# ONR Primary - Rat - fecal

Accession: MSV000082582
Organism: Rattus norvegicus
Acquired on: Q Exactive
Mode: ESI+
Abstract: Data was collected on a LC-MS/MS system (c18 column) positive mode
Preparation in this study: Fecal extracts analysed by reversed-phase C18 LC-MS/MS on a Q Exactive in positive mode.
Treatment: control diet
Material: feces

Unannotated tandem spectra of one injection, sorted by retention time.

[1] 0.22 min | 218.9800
(84.0809) 8
(84.9598) 89
(102.9703) 9
(116.9884) 9
(134.9990) 28
(153.0096) 8
(162.9939) 29
(172.9781) 32
(182.9619) 11
(190.9528) 7
(190.9887) 190
(191.9897) 22
(200.9730) 173
(201.9740) 24
(218.9838) 1000

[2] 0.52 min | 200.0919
(70.0656) 125
(72.0813) 221
(74.0967) 544
(83.0494) 87
(84.0810) 200
(85.0651) 93
(86.0966) 291
(100.0758) 394
(122.0601) 270
(128.9508) 276
(136.0761) 407
(140.0707) 655
(146.9619) 81
(154.0865) 721
(155.9747) 118
(177.9569) 93
(182.0811) 1000
(200.0904) 783

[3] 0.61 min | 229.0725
(61.0111) 89
(70.0655) 235
(86.0967) 44
(87.0265) 167
(116.0710) 46
(133.0319) 1000
(134.0354) 119
(135.0275) 37
(184.0433) 72
(229.0719) 35

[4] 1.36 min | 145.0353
(84.9599) 769
(85.9632) 70
(97.0077) 71
(102.9704) 145
(117.0701) 130
(120.9806) 30
(121.9663) 243
(122.0193) 1000
(143.0733) 63

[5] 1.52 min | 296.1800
(55.0548) 208
(80.9233) 166
(84.9600) 249
(101.0595) 220
(196.1339) 729
(214.9162) 227
(232.9281) 1000
(250.9399) 345

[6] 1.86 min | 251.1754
(68.0367) 31
(84.9599) 46
(151.1234) 151
(158.9280) 56
(232.9285) 201
(251.1756) 1000

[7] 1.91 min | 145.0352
(62.9295) 31
(84.9599) 598
(97.0078) 80
(102.9704) 106
(121.9664) 209
(122.0193) 1000

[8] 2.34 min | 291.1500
(70.0656) 1000
(84.0812) 34
(112.0871) 568
(213.9814) 32
(273.1570) 34

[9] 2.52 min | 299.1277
(84.0811) 96
(117.1514) 73
(123.0441) 1000
(137.0601) 114
(149.0599) 269
(163.0756) 100
(175.0757) 373
(299.1245) 789

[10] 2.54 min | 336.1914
(70.0655) 245
(72.0813) 318
(75.1080) 151
(84.0810) 338
(86.0970) 279
(112.0756) 723
(135.0552) 144
(140.0652) 133
(143.1182) 597
(146.0968) 198
(149.0715) 163
(166.0863) 142
(171.1128) 154
(174.0913) 315
(249.1228) 1000
(250.1280) 143
(278.7210) 154
(319.1654) 637

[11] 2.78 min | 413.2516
(55.9768) 47
(76.0155) 59
(84.0813) 91
(116.0709) 120
(230.9663) 59
(413.2517) 1000

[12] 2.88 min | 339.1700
(55.0548) 194
(84.0810) 913
(89.0423) 585
(91.9137) 160
(100.0761) 184
(101.0600) 304
(112.0759) 673
(130.0866) 929
(139.0504) 1000
(140.0708) 629
(196.0993) 245
(209.8615) 194
(239.1178) 879
(300.7939) 176

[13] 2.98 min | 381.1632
(50.9263) 332
(86.0968) 658
(130.1497) 393
(136.9463) 401
(187.1448) 692
(190.2333) 406
(250.0670) 525
(302.6700) 440
(363.1526) 1000

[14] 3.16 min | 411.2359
(72.0812) 132
(91.9118) 106
(98.1000) 62
(142.8249) 55
(180.1017) 57
(244.7881) 68
(274.3130) 64
(278.8204) 57
(393.2233) 86
(396.0777) 62
(411.2346) 1000

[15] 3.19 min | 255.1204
(84.9599) 63
(147.1178) 46
(158.9277) 70
(204.9329) 53
(220.0376) 46
(232.9286) 219
(246.2846) 51
(255.1201) 1000

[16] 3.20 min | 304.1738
(124.0759) 280
(138.0912) 44
(180.1021) 1000
(181.1056) 224
(258.1122) 53

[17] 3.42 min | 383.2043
(52.0284) 26
(70.0656) 29
(74.0600) 26
(84.0811) 64
(86.0967) 62
(129.1022) 52
(184.8145) 25
(226.0455) 38
(247.8912) 32
(365.1961) 39
(383.2029) 1000

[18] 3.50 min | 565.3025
(57.9698) 45
(80.8993) 51
(84.0809) 70
(117.1097) 61
(208.2174) 56
(343.1661) 931
(344.1729) 1000
(440.2159) 114
(492.6928) 74
(565.2977) 246

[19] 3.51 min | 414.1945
(211.1485) 46
(229.1591) 71
(247.1696) 55
(261.1299) 65
(279.1410) 31
(291.0974) 30
(325.1468) 1000
(326.1515) 97
(397.1693) 123
(414.1952) 333

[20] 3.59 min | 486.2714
(83.0861) 62
(138.0912) 70
(150.1306) 61
(168.0656) 102
(182.0934) 95
(188.0174) 62
(196.1086) 116
(240.0975) 59
(288.8411) 58
(349.1401) 91
(361.1877) 1000
(362.1881) 71
(384.4283) 65
(442.2308) 60
(446.2869) 76
(486.2721) 445

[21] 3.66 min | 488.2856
(110.0715) 83
(178.0975) 242
(184.1087) 73
(196.1081) 1000
(488.2878) 183

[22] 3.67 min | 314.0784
(68.0499) 97
(108.0445) 491
(109.0478) 118
(154.0614) 33
(156.0117) 114
(156.0769) 1000
(157.0150) 85
(157.0808) 248
(158.0070) 679
(158.0820) 115
(159.0110) 94
(173.0582) 37
(185.0962) 137
(220.0195) 115
(245.1038) 172
(246.1068) 37
(247.1086) 37
(314.0797) 372

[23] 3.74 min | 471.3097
(86.0967) 36
(135.1169) 31
(159.1173) 39
(168.0658) 33
(180.1021) 1000
(303.1701) 221
(346.1479) 35
(347.1588) 240

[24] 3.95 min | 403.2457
(71.0195) 45
(80.0638) 71
(81.0703) 66
(84.0815) 46
(117.9756) 53
(119.0856) 56
(166.0867) 109
(168.1017) 128
(225.1833) 54
(278.1394) 64
(305.2878) 58
(317.0085) 50
(339.2327) 49
(403.2488) 1000

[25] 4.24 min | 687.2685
(124.0761) 36
(180.1021) 818
(299.1389) 1000
(299.1709) 43
(300.1418) 33
(303.1699) 551
(304.1744) 41
(397.1081) 139
(464.2195) 49
(555.5559) 31

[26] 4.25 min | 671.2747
(180.1019) 676
(299.1385) 1000
(300.1420) 112
(305.1850) 31
(418.3596) 30

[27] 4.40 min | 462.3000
(75.0266) 1000
(92.0530) 110
(105.0700) 57
(145.1023) 77
(164.8642) 70
(174.0940) 110
(180.1914) 53
(187.1127) 104
(252.2942) 60
(255.2117) 64
(274.1187) 58
(335.2372) 208
(353.2491) 278
(391.0275) 61
(401.2660) 63
(426.2778) 122
(444.2940) 264
(462.2999) 103

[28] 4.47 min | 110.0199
(67.0546) 114
(77.9990) 104
(81.0701) 40
(87.0042) 1000
(88.0046) 32
(96.0094) 75

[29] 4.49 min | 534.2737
(84.0810) 50
(144.1019) 274
(344.2235) 88
(362.2318) 344
(393.2080) 49
(411.2209) 173
(412.2824) 114
(429.2299) 253
(447.2419) 756
(448.2487) 51
(465.2530) 1000
(466.2570) 148
(483.2599) 49
(511.2573) 51

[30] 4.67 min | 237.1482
(57.0705) 65
(90.8831) 59
(107.0853) 63
(109.1011) 81
(117.0693) 60
(135.0805) 367
(145.1014) 76
(177.1279) 285
(181.0859) 561
(191.1426) 106
(195.1380) 649
(209.1540) 84
(235.0186) 66
(237.1464) 1000

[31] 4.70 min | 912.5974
(431.2769) 589
(432.2819) 57
(504.3117) 1000
(505.3136) 104
(511.9072) 36
(520.8262) 31

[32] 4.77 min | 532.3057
(52.9144) 18
(153.1596) 22
(200.0685) 21
(204.0416) 29
(342.2225) 22
(501.0061) 25
(532.3040) 1000

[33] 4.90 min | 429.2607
(81.0700) 142
(93.0030) 70
(95.0856) 59
(109.1015) 74
(119.0861) 87
(121.1012) 83
(136.8839) 67
(145.1012) 77
(159.1174) 88
(163.0986) 66
(173.1328) 135
(175.1126) 74
(187.1138) 61
(211.1491) 76
(281.2272) 75
(389.2714) 129
(393.2818) 75
(429.2572) 1000

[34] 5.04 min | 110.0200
(67.0547) 100
(72.9376) 37
(77.9990) 112
(87.0042) 1000
(88.0047) 40
(96.0094) 92

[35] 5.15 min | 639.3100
(211.0572) 33
(212.0661) 246
(224.0660) 1000
(225.0689) 77
(313.1520) 109
(315.1683) 90
(335.1342) 711
(336.1363) 84
(337.1485) 204
(347.1346) 240

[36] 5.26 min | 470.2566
(80.9481) 40
(429.2317) 273
(430.2337) 38
(447.2417) 1000
(448.2437) 141

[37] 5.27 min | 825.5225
(233.8952) 32
(413.2663) 187
(435.2486) 1000
(436.2504) 117
(763.9886) 33

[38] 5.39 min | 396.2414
(79.9416) 33
(86.8995) 35
(91.9134) 67
(95.0857) 46
(108.0983) 31
(167.1083) 37
(243.0910) 40
(319.1939) 240
(336.2088) 52
(337.2047) 384
(355.2167) 918
(373.2267) 1000
(374.2303) 62

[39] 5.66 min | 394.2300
(335.1891) 511
(353.2001) 1000
(354.2034) 104
(371.2109) 401

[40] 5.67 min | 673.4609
(337.2339) 35
(341.2061) 115
(359.2173) 1000
(360.2210) 101

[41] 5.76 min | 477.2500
(55.9635) 43
(82.9452) 261
(91.9097) 65
(91.9148) 48
(104.1071) 65
(162.1599) 43
(209.8700) 46
(366.6859) 42
(385.2467) 41
(407.8176) 46
(413.2374) 106
(437.2641) 1000
(449.2584) 72

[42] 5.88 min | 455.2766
(55.0552) 53
(81.0701) 67
(93.0701) 93
(95.0855) 103
(109.1014) 127
(121.1014) 51
(123.1171) 82
(159.1164) 93
(161.1331) 81
(163.1476) 72
(168.9170) 69
(175.1468) 62
(318.0975) 60
(455.2738) 1000

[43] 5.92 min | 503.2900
(52.9492) 62
(104.1070) 709
(127.8927) 92
(138.9487) 82
(259.8464) 85
(272.6968) 112
(324.2303) 157
(371.2215) 101
(439.2923) 1000
(440.2996) 138
(445.2331) 164
(503.2941) 730

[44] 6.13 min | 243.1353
(179.1843) 50
(243.1358) 1000

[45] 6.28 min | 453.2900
(52.9427) 45
(60.9852) 52
(100.0757) 68
(128.0319) 236
(249.8167) 62
(293.2450) 67
(366.2625) 106
(449.9348) 74
(453.2938) 1000

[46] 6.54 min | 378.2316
(243.0907) 122
(261.1015) 32
(319.1947) 417
(320.1977) 38
(337.2050) 1000
(338.2090) 110
(355.2162) 568
(356.2212) 73

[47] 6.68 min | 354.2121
(121.1014) 83
(312.2450) 92
(354.2118) 1000

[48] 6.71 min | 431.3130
(56.0539) 28
(90.9766) 405
(158.9646) 227
(226.9505) 62
(431.3140) 1000

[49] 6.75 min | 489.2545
(80.9482) 78
(82.9451) 278
(90.9768) 283
(107.1095) 37
(121.1013) 43
(289.1520) 38
(320.1423) 43
(421.2690) 1000
(489.2568) 149

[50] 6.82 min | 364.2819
(68.8958) 90
(80.9481) 79
(117.0946) 75
(333.6822) 75
(364.2825) 1000

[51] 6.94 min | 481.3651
(345.2380) 1000
(346.2423) 121
(481.3703) 154

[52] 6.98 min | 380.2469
(73.0561) 37
(109.1016) 51
(321.2091) 500
(339.1835) 38
(339.2210) 1000
(340.2246) 58
(357.2321) 375
(380.2494) 183

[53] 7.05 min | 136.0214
(70.1031) 31
(71.0296) 33
(93.0699) 34
(94.0652) 41
(99.8823) 32
(107.0855) 44
(136.0216) 1000

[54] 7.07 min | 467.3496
(64.0366) 56
(64.9777) 53
(194.9350) 56
(304.1685) 61
(367.2602) 324
(374.9855) 66
(467.3524) 1000

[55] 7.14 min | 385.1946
(62.9821) 109
(75.9698) 54
(173.8394) 64
(175.1124) 79
(189.1279) 74
(317.2072) 1000
(343.2217) 374
(344.2249) 237

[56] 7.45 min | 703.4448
(53.9094) 55
(70.0655) 668
(141.9727) 78
(195.9087) 79
(226.9517) 155
(229.1547) 1000
(255.9726) 78
(357.8055) 77

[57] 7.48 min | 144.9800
(62.9295) 163
(103.9556) 118
(121.9662) 1000
(144.9822) 51

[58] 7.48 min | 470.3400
(90.9767) 53
(98.9152) 31
(147.8321) 39
(234.0881) 38
(255.9809) 42
(285.8202) 38
(310.8608) 35
(321.2766) 471
(322.2764) 40
(470.3364) 1000

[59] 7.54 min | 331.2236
(65.9441) 42
(76.0787) 39
(87.9770) 57
(145.0180) 41
(195.9709) 185
(239.2144) 47
(312.1128) 46
(331.2248) 1000

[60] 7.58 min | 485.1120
(115.0131) 50
(157.1217) 56
(463.3609) 67
(485.1121) 1000

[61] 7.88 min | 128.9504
(85.0070) 516
(86.0065) 1000
(88.0759) 271
(95.0119) 68
(111.9684) 310
(128.9532) 102

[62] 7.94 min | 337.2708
(64.9778) 231
(65.0983) 30
(80.9482) 28
(81.0292) 34
(107.0420) 31
(107.0858) 41
(214.9082) 30
(337.2714) 1000

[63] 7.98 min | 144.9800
(62.9295) 181
(103.9557) 115
(121.9663) 1000
(144.9824) 54

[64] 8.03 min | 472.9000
(51.1834) 62
(53.4784) 42
(59.7246) 56
(64.3484) 50
(64.9779) 1000
(68.5645) 44
(76.1817) 59
(90.9766) 110
(100.7930) 56
(138.2753) 67
(200.9527) 829
(207.6391) 55

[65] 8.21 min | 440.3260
(79.0912) 10
(90.9766) 43
(158.0341) 164
(160.0496) 13
(169.0975) 9
(298.3392) 11
(305.2818) 58
(363.1162) 10
(440.3264) 1000

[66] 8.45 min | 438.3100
(56.8937) 47
(71.9448) 45
(284.7025) 62
(289.2502) 263
(303.2627) 76
(358.7795) 56
(380.6549) 59
(438.3109) 1000

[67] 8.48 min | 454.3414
(67.8900) 10
(70.9152) 10
(134.1508) 11
(144.0147) 10
(172.0493) 134
(182.8948) 21
(240.2053) 12
(305.2820) 69
(454.3419) 1000

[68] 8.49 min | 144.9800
(62.9295) 195
(103.9556) 120
(121.9662) 1000
(144.9822) 55

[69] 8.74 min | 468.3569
(76.9618) 24
(184.8910) 36
(186.0650) 145
(243.1020) 30
(305.2815) 72
(327.9017) 34
(450.2396) 35
(468.3574) 1000

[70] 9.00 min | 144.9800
(62.9295) 181
(103.9556) 115
(121.9662) 1000
(144.9822) 60

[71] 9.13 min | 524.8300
(100.9333) 50
(130.9930) 46
(134.9933) 52
(184.8891) 1000
(252.8774) 521
(296.8114) 49
(320.8660) 300
(357.9588) 58
(480.5291) 60

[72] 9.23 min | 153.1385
(88.0044) 124
(89.0020) 344
(97.0096) 39
(98.0074) 171
(101.0113) 41
(112.0185) 45
(126.0665) 33
(153.1387) 1000

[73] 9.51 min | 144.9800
(62.9295) 206
(103.9556) 120
(121.9662) 1000
(144.9821) 63

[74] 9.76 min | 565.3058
(59.0497) 123
(429.3316) 1000
(430.3360) 106
